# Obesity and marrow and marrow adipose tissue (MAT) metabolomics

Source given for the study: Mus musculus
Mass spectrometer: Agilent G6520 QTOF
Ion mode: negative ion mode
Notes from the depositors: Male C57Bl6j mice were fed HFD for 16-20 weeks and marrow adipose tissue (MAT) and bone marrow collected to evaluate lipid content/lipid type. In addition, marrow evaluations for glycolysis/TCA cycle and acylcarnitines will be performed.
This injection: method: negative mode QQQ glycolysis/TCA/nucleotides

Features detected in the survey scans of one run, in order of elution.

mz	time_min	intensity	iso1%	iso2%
364.189	3.74	4.1e3	-	-
245.083	3.74	2.0e3	-	-
263.043	3.74	1.8e3	-	-
471.304	3.76	2.5e3	-	-
391.211	3.76	2.4e3	-	-
188.988	3.76	2.2e3	-	-
229.156	3.77	6.5e3	-	-
209.083	3.77	4.9e3	-	-
261.050	3.77	4.0e3	-	-
462.181	3.77	3.9e3	-	-
460.188	3.77	3.8e3	-	-
319.096	3.77	3.4e3	-	-
342.160	3.77	2.0e3	-	-
61.989	3.79	4.1e3	-	-
427.200	3.79	2.0e3	37	-
431.317	3.81	6.7e3	-	-
318.099	3.81	2.2e3	-	-
347.082	3.81	1.6e3	-	-
463.235	3.82	3.4e3	-	-
394.170	3.82	1.9e3	-	-
223.091	3.82	1.7e3	-	-
349.198	3.82	1.6e3	-	-
218.999	3.84	3.0e3	-	-
263.038	3.84	2.4e3	-	-
316.119	3.86	4.6e3	-	-
252.046	3.86	3.9e3	-	-
157.087	3.86	3.7e3	-	-
389.268	3.86	3.1e3	36	-
365.197	3.86	2.7e3	-	-
293.084	3.86	2.6e3	-	-
280.994	3.86	1.9e3	-	-
172.961	3.86	1.9e3	-	-
341.120	3.86	1.8e3	-	-
469.284	3.86	1.6e3	-	-
149.059	3.87	5.8e3	-	-
402.215	3.87	5.0e3	-	-
263.033	3.87	2.7e3	-	-
318.103	3.87	2.3e3	-	-
403.208	3.87	2.1e3	-	-
595.379	3.87	1.8e3	-	-
169.066	3.89	4.7e3	-	-
242.175	3.89	4.7e3	-	-
102.057	3.89	2.7e3	-	-
151.044	3.89	2.0e3	-	-
537.258	3.89	1.9e3	-	-
656.349	3.89	1.8e3	49	-
193.045	3.89	1.8e3	-	-
174.069	3.89	1.7e3	-	-
113.058	3.89	1.7e3	-	-
506.270	3.91	6.2e3	39	-
236.094	3.91	6.0e3	23	-
705.413	3.91	5.5e3	37	-
159.065	3.91	3.2e3	-	-
239.077	3.91	2.5e3	-	-
343.213	3.91	2.2e3	-	-
621.322	3.91	1.9e3	-	-
128.042	3.91	1.9e3	-	-
255.126	3.92	5.0e3	-	-
501.300	3.92	2.1e3	-	-
537.252	3.92	1.9e3	-	-
168.995	3.92	1.9e3	-	-
256.113	3.92	1.6e3	-	-
198.074	3.94	5.1e3	-	-
88.041	3.94	5.0e3	-	-
347.240	3.94	1.5e3	-	-
515.294	3.96	5.2e3	44	-
379.088	3.96	2.7e3	-	-
755.390	3.96	2.3e3	57	-
658.362	3.96	2.0e3	41	-
71.051	3.96	1.7e3	-	-
495.296	3.97	3.5e3	35	-
275.111	3.97	2.6e3	-	-
201.123	3.97	2.5e3	-	-
532.301	3.97	1.7e3	-	-
190.056	3.99	4.2e3	-	-
161.047	3.99	2.2e3	-	-
295.074	3.99	1.7e3	-	-
528.236	4.01	6.8e3	35	-
383.194	4.01	2.8e3	-	-
411.062	4.01	1.7e3	-	-
166.020	4.02	6.3e3	-	-
293.078	4.02	2.8e3	-	-
321.054	4.02	2.3e3	-	-
258.982	4.02	2.1e3	-	-
323.049	4.02	2.0e3	-	-
243.168	4.02	1.8e3	-	-
445.211	4.02	1.7e3	-	-
338.022	4.02	1.7e3	-	-
177.028	4.04	2.9e3	-	-
188.097	4.04	2.0e3	-	-
196.029	4.04	1.7e3	-	-
127.052	4.06	4.0e3	-	-
134.061	4.06	4.0e3	-	-
397.154	4.06	3.2e3	30	-
481.250	4.06	3.0e3	-	-
220.116	4.06	1.8e3	-	-
611.382	4.06	1.8e3	-	-
145.063	4.07	5.2e3	-	-
219.082	4.07	3.8e3	-	-
78.919	4.07	2.6e3	-	-
530.298	4.07	2.4e3	-	-
187.107	4.07	2.0e3	-	-
524.299	4.09	3.6e3	41	-
80.917	4.09	2.6e3	-	-
336.024	4.11	1.6e3	-	-
345.156	4.12	6.3e3	18	-
423.037	4.12	3.0e3	-	-
421.038	4.12	2.1e3	-	-
173.087	4.14	3.1e3	-	-
134.896	4.14	2.7e3	-	-
509.290	4.16	4.4e3	22	-
128.038	4.16	2.6e3	-	-
227.105	4.17	2.4e3	-	-
57.035	4.17	1.8e3	-	-
522.269	4.20	1.9e3	-	-
331.134	4.22	4.2e3	-	-
328.153	4.22	2.2e3	-	-
350.035	4.22	2.0e3	-	-
267.076	4.24	4.6e3	16	-
136.884	4.24	2.0e3	-	-
189.035	4.25	6.5e3	-	-
506.268	4.25	2.2e3	35	-
155.048	4.25	2.0e3	-	-
407.991	4.25	1.9e3	-	-
138.876	4.27	2.2e3	-	-
467.947	4.27	2.0e3	-	-
409.991	4.27	1.9e3	-	-
272.795	4.29	2.9e3	-	-
208.846	4.29	2.1e3	-	-
208.935	4.29	1.7e3	-	-
326.761	4.30	3.6e3	-	-
328.758	4.30	2.7e3	-	-
210.843	4.30	2.5e3	-	-
444.676	4.30	2.5e3	-	-
154.881	4.30	2.4e3	-	-
502.635	4.30	2.3e3	-	-
500.637	4.30	2.0e3	-	-
442.678	4.30	2.0e3	-	-
560.595	4.30	1.8e3	-	-
183.053	4.30	1.7e3	-	-
132.920	4.30	1.7e3	-	-
324.764	4.30	1.7e3	-	-
504.631	4.32	2.1e3	-	-
484.668	4.32	2.0e3	-	-
424.713	4.32	1.7e3	-	-
308.795	4.32	1.7e3	-	-
562.591	4.32	1.6e3	-	-
357.840	4.32	1.6e3	-	-
250.836	4.34	5.1e3	-	-
248.838	4.34	4.1e3	-	-
252.833	4.34	2.4e3	-	-
492.681	4.34	2.3e3	-	-
550.641	4.34	2.3e3	-	-
490.685	4.34	2.2e3	-	-
552.639	4.34	2.0e3	-	-
548.643	4.34	2.0e3	-	-
608.601	4.34	1.9e3	-	-
295.986	4.34	1.6e3	-	-
238.026	4.35	5.7e3	-	-
316.808	4.35	4.0e3	-	-
314.811	4.35	3.5e3	-	-
414.760	4.35	2.2e3	-	-
240.023	4.35	1.9e3	-	-
434.722	4.35	1.8e3	-	-
200.891	4.37	4.1e3	-	-
260.009	4.37	3.0e3	-	-
472.722	4.37	2.9e3	-	-
598.644	4.37	2.5e3	-	-
474.718	4.37	2.1e3	-	-
318.805	4.37	1.9e3	-	-
656.605	4.37	1.9e3	-	-
374.768	4.37	1.9e3	-	-
198.893	4.39	6.9e3	-	-
238.886	4.39	5.5e3	-	-
262.070	4.39	4.1e3	-	-
196.061	4.39	4.1e3	-	-
202.051	4.39	3.8e3	-	-
364.814	4.39	3.7e3	-	-
520.727	4.39	3.1e3	-	-
296.845	4.39	2.9e3	-	-
410.824	4.39	2.8e3	-	-
420.777	4.39	2.6e3	-	-
260.846	4.39	2.6e3	-	-
578.689	4.39	2.5e3	-	-
346.849	4.39	2.4e3	-	-
482.729	4.39	2.4e3	-	-
424.769	4.39	2.0e3	-	-
580.689	4.39	2.0e3	-	-
536.694	4.39	1.9e3	-	-
317.970	4.39	1.8e3	-	-
464.763	4.39	1.7e3	-	-
416.758	4.39	1.5e3	-	-
246.899	4.40	5.3e3	-	-
304.859	4.40	4.9e3	-	-
188.940	4.40	3.7e3	-	-
480.732	4.40	3.6e3	-	-
306.854	4.40	3.5e3	-	-
286.893	4.40	3.4e3	-	-
462.766	4.40	3.3e3	-	-
362.817	4.40	3.2e3	-	-
